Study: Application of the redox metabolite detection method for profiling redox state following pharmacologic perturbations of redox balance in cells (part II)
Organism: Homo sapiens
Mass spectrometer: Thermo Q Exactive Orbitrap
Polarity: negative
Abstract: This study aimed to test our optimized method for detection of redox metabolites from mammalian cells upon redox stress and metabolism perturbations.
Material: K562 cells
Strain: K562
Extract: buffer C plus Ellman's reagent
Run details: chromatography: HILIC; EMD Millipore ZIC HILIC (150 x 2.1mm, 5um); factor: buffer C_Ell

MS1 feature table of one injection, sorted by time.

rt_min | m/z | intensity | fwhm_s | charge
19.04 | 228.943 | 3.5e5 | 18 | -
19.04 | 122.973 | 3.0e5 | 9 | -
19.04 | 400.841 | 2.3e5 | 17 | -
19.04 | 560.318 | 2.1e5 | 13 | 2
19.04 | 400.896 | 1.9e5 | 19 | -
19.04 | 142.983 | 1.5e5 | 11 | -
19.04 | 246.898 | 1.3e5 | 6 | -
19.04 | 482.871 | 1.1e5 | 9 | -
19.04 | 257.922 | 9.2e4 | 9 | -
19.04 | 224.916 | 8.4e4 | 11 | -
19.04 | 363.887 | 8.3e4 | 6 | -
19.04 | 228.839 | 7.8e4 | 6 | -
19.04 | 228.892 | 7.8e4 | 9 | -
19.04 | 249.150 | 6.5e4 | 9 | -
19.06 | 294.921 | 2.5e5 | 9 | -
19.06 | 400.847 | 1.3e5 | 17 | -
19.08 | 791.744 | 6.5e5 | 21 | -
19.08 | 970.688 | 4.9e5 | 21 | -
19.08 | 864.724 | 4.2e5 | 21 | -
19.08 | 228.944 | 3.9e5 | 6 | -
19.08 | 122.972 | 3.6e5 | 13 | -
19.08 | 188.931 | 3.5e5 | 26 | -
19.08 | 228.923 | 3.2e5 | 9 | -
19.08 | 666.283 | 2.9e5 | 16 | -
19.08 | 580.313 | 2.3e5 | 17 | 2
19.08 | 296.919 | 2.2e5 | 12 | -
19.08 | 80.965 | 1.9e5 | 94 | -
19.08 | 162.953 | 1.9e5 | 13 | -
19.08 | 334.876 | 1.5e5 | 13 | -
19.08 | 306.922 | 1.1e5 | 20 | -
19.08 | 235.170 | 1.1e5 | 6 | -
19.08 | 283.265 | 8.6e4 | 4 | -
19.08 | 291.895 | 8.0e4 | 9 | -
19.08 | 227.202 | 8.0e4 | 6 | -
19.08 | 397.861 | 6.9e4 | 4 | -
19.08 | 370.874 | 6.3e4 | 4 | -
19.12 | 129.092 | 2.2e5 | 656 | -
19.12 | 372.894 | 1.7e5 | 11 | -
19.12 | 416.900 | 1.5e5 | 16 | -
19.12 | 334.917 | 1.4e5 | 9 | -
19.12 | 262.907 | 9.6e4 | 4 | -
19.12 | 386.881 | 8.2e4 | 9 | -
19.12 | 336.891 | 8.0e4 | 6 | -
19.12 | 333.899 | 7.0e4 | 9 | -
19.15 | 241.217 | 7.6e4 | 6 | -
19.15 | 364.874 | 7.3e4 | 6 | -
19.19 | 122.963 | 2.4e5 | 9 | -
19.22 | 895.373 | 1.8e5 | 11 | -
19.22 | 754.087 | 1.6e5 | 13 | -
19.22 | 212.002 | 1.0e5 | 22 | -
19.22 | 249.150 | 7.3e4 | 6 | -
19.22 | 648.120 | 6.1e4 | 11 | -
19.22 | 118.952 | 6.1e4 | 15 | -
19.26 | 143.108 | 7.1e5 | 45 | -
19.26 | 200.957 | 1.4e5 | 19 | -
19.26 | 226.018 | 9.3e4 | 11 | -
19.26 | 951.195 | 7.8e4 | 7 | -
19.26 | 772.250 | 7.3e4 | 11 | -
19.26 | 135.045 | 6.6e4 | 28 | -
19.26 | 979.347 | 5.9e4 | 9 | -
19.29 | 138.020 | 1.5e5 | 113 | -
19.29 | 838.063 | 1.3e5 | 13 | -
19.29 | 789.409 | 1.3e5 | 17 | -
19.29 | 966.017 | 1.3e5 | 11 | -
19.29 | 873.384 | 1.2e5 | 11 | -
19.29 | 732.095 | 9.8e4 | 9 | -
19.29 | 222.915 | 9.4e4 | 26 | -
19.29 | 134.986 | 7.5e4 | 22 | -
19.33 | 73.030 | 7.2e5 | 102 | -
19.33 | 156.943 | 1.4e5 | 26 | -
19.33 | 802.741 | 9.9e4 | 13 | -
19.40 | 673.770 | 1.3e5 | 6 | 1
19.40 | 693.766 | 1.1e5 | 7 | 1
19.40 | 640.782 | 1.0e5 | 6 | 1
19.40 | 946.670 | 1.0e5 | 9 | -
19.40 | 726.752 | 9.0e4 | 9 | -
19.40 | 587.799 | 7.7e4 | 6 | 1
19.42 | 620.786 | 8.5e4 | 8 | -
19.42 | 567.803 | 7.0e4 | 7 | -
19.44 | 408.856 | 2.7e5 | 8 | 1
19.44 | 355.873 | 2.3e5 | 7 | 1
19.44 | 628.773 | 1.9e5 | 7 | -
19.44 | 375.870 | 1.7e5 | 5 | -
19.44 | 840.706 | 1.6e5 | 7 | -
19.44 | 648.769 | 9.0e4 | 4 | 1
19.44 | 683.272 | 5.8e4 | 33 | 1
19.44 | 681.757 | 5.7e4 | 7 | -
19.46 | 416.843 | 5.9e5 | 7 | 1
19.46 | 456.835 | 2.6e5 | 8 | -
19.46 | 522.807 | 1.8e5 | 8 | -
19.46 | 562.800 | 1.4e5 | 7 | -
19.46 | 595.786 | 5.9e4 | 7 | 1
19.46 | 636.760 | 5.7e4 | 4 | -
19.48 | 310.878 | 6.4e5 | 9 | 1
19.48 | 350.871 | 5.4e5 | 8 | 1
19.48 | 644.747 | 1.6e5 | 4 | -
19.48 | 538.780 | 1.5e5 | 6 | -
19.48 | 424.830 | 1.2e5 | 6 | 1
19.48 | 578.774 | 1.0e5 | 6 | -
19.48 | 363.860 | 9.8e4 | 5 | -
19.48 | 603.773 | 7.1e4 | 3 | 1
19.48 | 383.857 | 5.7e4 | 5 | -
19.48 | 664.744 | 5.6e4 | 7 | -
19.50 | 244.906 | 9.2e5 | 9 | 1
19.50 | 432.817 | 3.7e5 | 7 | 1
19.50 | 472.809 | 2.0e5 | 7 | -
19.50 | 660.721 | 8.7e4 | 5 | 1
19.51 | 143.108 | 6.0e5 | 9 | 1
19.51 | 326.852 | 5.6e5 | 8 | 1
19.51 | 366.845 | 4.1e5 | 7 | -
19.51 | 488.783 | 1.9e5 | 6 | -
19.51 | 554.756 | 1.6e5 | 5 | -
19.51 | 178.934 | 1.4e5 | 13 | -
19.51 | 594.748 | 8.6e4 | 5 | -
19.51 | 610.724 | 7.4e4 | 4 | -
19.51 | 676.697 | 7.0e4 | 6 | -
19.51 | 440.803 | 6.4e4 | 4 | 1
19.53 | 448.790 | 2.9e5 | 7 | 1
19.53 | 504.757 | 1.4e5 | 7 | -
19.53 | 570.730 | 1.1e5 | 7 | -
19.53 | 692.670 | 5.5e4 | 4 | -
19.55 | 260.880 | 8.6e5 | 10 | 1
19.55 | 382.819 | 3.8e5 | 7 | -
19.55 | 95.986 | 2.9e5 | 7 | -
19.55 | 464.764 | 2.7e5 | 7 | 1
19.55 | 200.942 | 2.7e5 | 20 | -
19.55 | 384.817 | 6.4e4 | 7 | -
19.57 | 520.731 | 1.5e5 | 7 | -
19.57 | 586.703 | 1.0e5 | 7 | -
19.57 | 522.728 | 5.7e4 | 7 | -
19.59 | 91.022 | 9.4e5 | 28 | -
19.59 | 182.931 | 7.4e5 | 24 | -
19.59 | 342.826 | 6.0e5 | 9 | 1
19.59 | 398.793 | 3.8e5 | 11 | 1
19.59 | 139.976 | 3.8e5 | 9 | -
19.59 | 480.738 | 3.1e5 | 10 | 1
19.59 | 156.952 | 3.0e5 | 22 | -
19.59 | 536.704 | 1.6e5 | 8 | -
19.59 | 140.940 | 1.4e5 | 22 | -
19.59 | 618.653 | 1.4e5 | 10 | 1
19.59 | 602.677 | 1.3e5 | 7 | -
19.59 | 580.696 | 9.3e4 | 9 | -
19.59 | 604.675 | 7.1e4 | 5 | -
19.59 | 184.930 | 6.0e4 | 22 | -
19.62 | 116.955 | 1.3e5 | 20 | -
19.62 | 116.955 | 9.0e4 | 9 | -
19.70 | 634.626 | 2.1e5 | 33 | 1
19.70 | 320.844 | 2.0e5 | 22 | -
19.70 | 498.710 | 1.9e5 | 26 | -
19.70 | 596.669 | 1.9e5 | 34 | 1
19.70 | 116.963 | 1.3e5 | 24 | -
19.70 | 218.914 | 1.1e5 | 26 | -
19.70 | 774.540 | 6.7e4 | 26 | -
19.70 | 894.477 | 6.6e4 | 11 | -
19.71 | 554.678 | 8.3e4 | 20 | -
19.73 | 95.986 | 9.0e5 | 13 | -
19.73 | 414.767 | 6.2e5 | 22 | -
19.73 | 298.862 | 3.5e5 | 18 | -
19.73 | 416.765 | 2.2e5 | 18 | -
19.73 | 458.757 | 1.5e5 | 12 | -
19.73 | 392.785 | 1.2e5 | 15 | -
19.73 | 254.863 | 1.0e5 | 21 | -
19.73 | 398.818 | 9.9e4 | 11 | -
19.73 | 232.905 | 8.1e4 | 18 | -
19.73 | 910.453 | 7.7e4 | 26 | -
19.73 | 200.910 | 6.1e4 | 15 | -
19.73 | 174.924 | 5.9e4 | 20 | -
19.75 | 496.712 | 4.4e5 | 36 | 1
19.75 | 568.653 | 2.2e5 | 22 | -
19.75 | 536.730 | 1.5e5 | 16 | 1
19.75 | 570.652 | 1.4e5 | 18 | -
19.77 | 512.686 | 8.7e5 | 19 | -
19.77 | 139.976 | 8.2e5 | 20 | -
19.77 | 216.916 | 8.0e5 | 22 | -
19.77 | 436.775 | 7.7e5 | 16 | -
19.77 | 338.816 | 6.0e5 | 17 | 1
19.77 | 474.730 | 5.4e5 | 16 | -
19.77 | 172.926 | 3.8e5 | 22 | -
19.77 | 612.645 | 3.7e5 | 20 | 1
19.77 | 438.772 | 2.8e5 | 14 | -
19.77 | 240.858 | 2.6e5 | 17 | -
19.77 | 476.728 | 2.1e5 | 19 | -
19.77 | 116.964 | 1.7e5 | 17 | -
19.77 | 574.687 | 1.7e5 | 14 | -
19.77 | 552.678 | 1.5e5 | 29 | -
19.77 | 378.770 | 1.4e5 | 17 | -
19.77 | 296.824 | 1.2e5 | 15 | -
19.77 | 300.860 | 1.1e5 | 11 | -
19.77 | 674.647 | 9.7e4 | 14 | -
19.77 | 97.984 | 9.1e4 | 26 | -
19.77 | 434.737 | 8.7e4 | 16 | -
19.77 | 734.583 | 8.6e4 | 28 | -
19.77 | 420.801 | 7.8e4 | 14 | -
19.77 | 636.689 | 7.2e4 | 14 | -
19.77 | 478.727 | 6.6e4 | 10 | -
19.77 | 256.870 | 6.2e4 | 16 | -
19.77 | 576.685 | 5.7e4 | 17 | -
19.77 | 310.838 | 5.6e4 | 16 | -
19.79 | 514.684 | 4.3e5 | 20 | -
19.80 | 74.968 | 6.5e5 | 24 | -
